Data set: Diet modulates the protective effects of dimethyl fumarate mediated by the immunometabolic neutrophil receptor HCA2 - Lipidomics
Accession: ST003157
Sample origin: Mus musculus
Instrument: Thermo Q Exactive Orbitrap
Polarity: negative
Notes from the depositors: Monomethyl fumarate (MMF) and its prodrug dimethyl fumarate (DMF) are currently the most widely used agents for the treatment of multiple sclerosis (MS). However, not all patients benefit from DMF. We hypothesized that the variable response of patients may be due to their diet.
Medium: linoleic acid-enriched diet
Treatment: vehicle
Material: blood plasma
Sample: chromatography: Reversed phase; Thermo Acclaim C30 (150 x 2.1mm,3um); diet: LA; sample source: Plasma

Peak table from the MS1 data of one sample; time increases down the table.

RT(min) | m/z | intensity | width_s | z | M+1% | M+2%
6.21 | 882.475 | 1.8e5 | 14 | 1 | 52 | 17
6.21 | 841.502 | 1.4e5 | 14 | 1 | 45 | 12
6.21 | 1550.844 | 1.1e5 | 12 | 1 | 73 | 54
6.21 | 660.507 | 7.4e4 | 9 | - | - | -
6.21 | 682.447 | 6.7e4 | 10 | - | - | -
6.21 | 897.484 | 4.2e4 | 12 | - | - | -
6.23 | 753.457 | 6.5e5 | 10 | 1 | 40 | 11
6.23 | 705.520 | 5.6e5 | 9 | 1 | 43 | 11
6.23 | 645.499 | 3.3e5 | 10 | 1 | 35 | 6
6.23 | 737.548 | 1.5e5 | 12 | 1 | 44 | -
6.23 | 899.507 | 1.1e5 | 17 | 1 | 58 | -
6.23 | 773.508 | 1.0e5 | 9 | 1 | 45 | -
6.23 | 821.445 | 8.9e4 | 10 | 1 | 49 | -
6.23 | 909.485 | 7.6e4 | 12 | 1 | 47 | -
6.23 | 889.433 | 5.2e4 | 12 | - | - | -
6.23 | 977.474 | 4.7e4 | 21 | 1 | 47 | -
6.23 | 957.421 | 4.6e4 | 10 | 1 | 50 | -
6.23 | 1045.460 | 4.3e4 | 17 | 1 | 55 | -
6.27 | 818.558 | 1.4e5 | 12 | 1 | 49 | -
6.27 | 1339.706 | 1.4e5 | 10 | 1 | 69 | 28
6.27 | 1243.717 | 1.1e5 | 10 | 1 | 76 | -
6.27 | 672.451 | 1.1e5 | 10 | 1 | 32 | -
6.27 | 762.509 | 8.9e4 | 15 | - | - | -
6.27 | 850.591 | 8.5e4 | 12 | 1 | 49 | -
6.27 | 820.573 | 7.8e4 | 13 | 1 | 60 | -
6.27 | 896.598 | 7.6e4 | 8 | 1 | 58 | -
6.27 | 677.525 | 6.6e4 | 12 | 1 | 51 | -
6.27 | 743.537 | 4.7e4 | 23 | 1 | 45 | -
6.27 | 1311.704 | 4.7e4 | 8 | - | - | -
6.27 | 876.414 | 4.6e4 | 10 | - | - | -
6.32 | 586.452 | 1.7e5 | 20 | 1 | 42 | -
6.32 | 949.523 | 8.1e4 | 16 | 1 | 53 | -
6.32 | 891.466 | 4.9e4 | 8 | 2 | 80 | -
6.32 | 868.464 | 4.8e4 | 10 | 2 | 77 | -
6.35 | 779.473 | 5.9e5 | 16 | 1 | 42 | 13
6.35 | 886.514 | 1.0e5 | 10 | 1 | 49 | -
6.35 | 607.423 | 9.2e4 | 10 | 1 | 46 | -
6.35 | 479.411 | 9.1e4 | 38 | 1 | 33 | -
6.35 | 1135.708 | 6.5e4 | 15 | 1 | 72 | -
6.35 | 648.489 | 5.4e4 | 10 | - | - | -
6.35 | 983.436 | 4.9e4 | 13 | 1 | 58 | -
6.37 | 1534.850 | 5.6e5 | 10 | 1 | 73 | 38
6.37 | 740.510 | 5.0e5 | 13 | 1 | 46 | 35
6.37 | 818.526 | 2.9e5 | 10 | 1 | 47 | -
6.37 | 767.529 | 1.7e5 | 13 | 1 | 50 | -
6.37 | 794.565 | 1.3e5 | 10 | 1 | 43 | -
6.37 | 1602.837 | 1.2e5 | 11 | 1 | 78 | -
6.37 | 658.447 | 7.9e4 | 11 | - | - | -
6.37 | 847.461 | 6.9e4 | 16 | 1 | 58 | -
6.37 | 1670.825 | 6.6e4 | 8 | 1 | 82 | 33
6.37 | 919.460 | 6.4e4 | 11 | 2 | 67 | -
6.37 | 764.554 | 5.9e4 | 13 | 1 | 48 | -
6.37 | 954.498 | 5.8e4 | 7 | 1 | 68 | -
6.37 | 717.473 | 5.7e4 | 16 | 1 | 45 | -
6.37 | 708.484 | 4.8e4 | 14 | 1 | 50 | -
6.41 | 1356.765 | 5.5e5 | 11 | 1 | 73 | 31
6.41 | 1119.716 | 4.1e5 | 11 | 1 | 88 | 35
6.41 | 619.423 | 1.5e5 | 10 | 1 | 37 | -
6.41 | 817.504 | 1.3e5 | 16 | - | - | -
6.41 | 1424.755 | 1.1e5 | 9 | 1 | 83 | -
6.41 | 1234.743 | 8.5e4 | 11 | 1 | 86 | -
6.41 | 911.462 | 7.7e4 | 11 | 2 | 110 | -
6.41 | 915.449 | 5.3e4 | 13 | - | - | -
6.41 | 1117.699 | 4.7e4 | 9 | - | - | -
6.41 | 1492.742 | 4.5e4 | 11 | 1 | 95 | -
6.44 | 555.464 | 8.0e5 | 27 | 1 | 34 | 7
6.44 | 735.531 | 4.7e5 | 10 | 1 | 43 | -
6.44 | 675.509 | 2.1e5 | 12 | 1 | 43 | -
6.44 | 503.409 | 1.5e5 | 52 | - | - | -
6.44 | 623.452 | 1.4e5 | 28 | 1 | 49 | -
6.44 | 903.465 | 9.9e4 | 11 | 2 | 87 | -
6.44 | 1133.695 | 8.6e4 | 11 | 1 | 70 | -
6.44 | 637.434 | 7.3e4 | 9 | - | - | -
6.44 | 947.506 | 7.2e4 | 18 | 1 | 42 | -
6.44 | 691.438 | 6.3e4 | 13 | 1 | 24 | -
6.44 | 871.506 | 6.0e4 | 8 | 1 | 44 | -
6.44 | 463.416 | 4.9e4 | 20 | - | - | -
6.44 | 759.426 | 4.7e4 | 20 | - | - | -
6.44 | 1007.481 | 4.6e4 | 10 | - | - | -
6.48 | 829.489 | 8.3e5 | 10 | 1 | 47 | 15
6.48 | 616.463 | 6.3e5 | 16 | 1 | 39 | 8
6.48 | 876.481 | 1.4e5 | 10 | 1 | 55 | -
6.48 | 897.477 | 1.3e5 | 10 | 1 | 58 | -
6.48 | 1323.710 | 1.1e5 | 10 | 1 | 78 | 34
6.48 | 944.470 | 9.9e4 | 12 | 1 | 63 | -
6.48 | 803.518 | 9.8e4 | 10 | 1 | 36 | -
6.48 | 782.500 | 9.5e4 | 14 | 1 | 60 | -
6.48 | 965.464 | 7.1e4 | 10 | 1 | 52 | -
6.48 | 738.509 | 6.8e4 | 12 | - | - | -
6.48 | 1033.450 | 6.6e4 | 8 | - | - | -
6.48 | 891.683 | 4.9e4 | 10 | - | - | -
6.48 | 939.494 | 4.5e4 | 12 | - | - | -
6.48 | 1015.493 | 4.4e4 | 14 | 1 | 76 | -
6.48 | 1101.440 | 4.3e4 | 10 | - | - | -
6.51 | 854.499 | 6.4e5 | 12 | - | - | -
6.51 | 642.440 | 4.0e5 | 10 | 1 | 38 | -
6.51 | 1388.791 | 3.2e5 | 10 | 1 | 74 | 32
6.51 | 925.523 | 2.7e5 | 14 | 1 | 47 | 18
6.51 | 846.403 | 1.7e5 | 10 | 1 | 35 | -
6.51 | 796.515 | 1.6e5 | 15 | 1 | 57 | -
